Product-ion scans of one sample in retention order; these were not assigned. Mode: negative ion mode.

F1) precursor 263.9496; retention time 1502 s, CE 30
61.9511 96
62.0106 100
66.9081 98
124.2250 100
148.2074 95

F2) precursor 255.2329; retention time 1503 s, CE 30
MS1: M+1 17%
255.1618 1
255.2330 100
255.3033 1

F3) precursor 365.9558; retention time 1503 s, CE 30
54.0534 4
59.0138 5
64.9748 4
119.9472 16
143.9921 7
235.1998 4
283.2642 100
284.2694 18

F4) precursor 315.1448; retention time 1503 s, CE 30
59.0138 81
61.9883 100
176.0472 67
255.2352 89
294.2752 61

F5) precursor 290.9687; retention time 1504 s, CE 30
53.3149 4
59.0139 20
60.8158 6
61.9882 100
103.4318 5
127.0014 10
236.4948 5

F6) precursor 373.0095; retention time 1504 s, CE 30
59.0139 25
61.9881 100
62.0501 16
69.9840 17
127.0010 41
141.0167 23
143.9920 21
169.0005 16

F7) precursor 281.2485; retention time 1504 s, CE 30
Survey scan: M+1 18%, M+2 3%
116.9724 7
281.2487 100

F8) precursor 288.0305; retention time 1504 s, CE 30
59.0138 100
185.9629 5
203.9731 12
227.9733 17
228.9810 5

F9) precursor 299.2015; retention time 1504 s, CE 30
59.0136 55
121.0302 27
217.0034 77
299.2028 100

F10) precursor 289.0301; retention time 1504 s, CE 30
59.0138 100
60.0173 9
61.9882 4
186.9652 5
204.9750 6
228.9738 15

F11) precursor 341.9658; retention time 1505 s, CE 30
68.9959 21
112.9853 100
119.9477 26
149.1917 20

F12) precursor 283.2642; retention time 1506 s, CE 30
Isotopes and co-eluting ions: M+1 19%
118.9696 1
283.2643 100

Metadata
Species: Caenorhabditis elegans
Instrument: Thermo Orbitrap ID-X Tribrid
Sample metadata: time: day 1 adult; medium: NGM plates with OP50, 51 mM NaCl; method: negative mode lipidomics, C18; genotype: osm-8(dr170) ptr-23(dr180) double mutant; material: whole worms (day 1 adults); chromatography: Reversed phase; Thermo Accucore Vanquish C18+ UHPLC (100 x 2.1mm, 1.5um)
Project: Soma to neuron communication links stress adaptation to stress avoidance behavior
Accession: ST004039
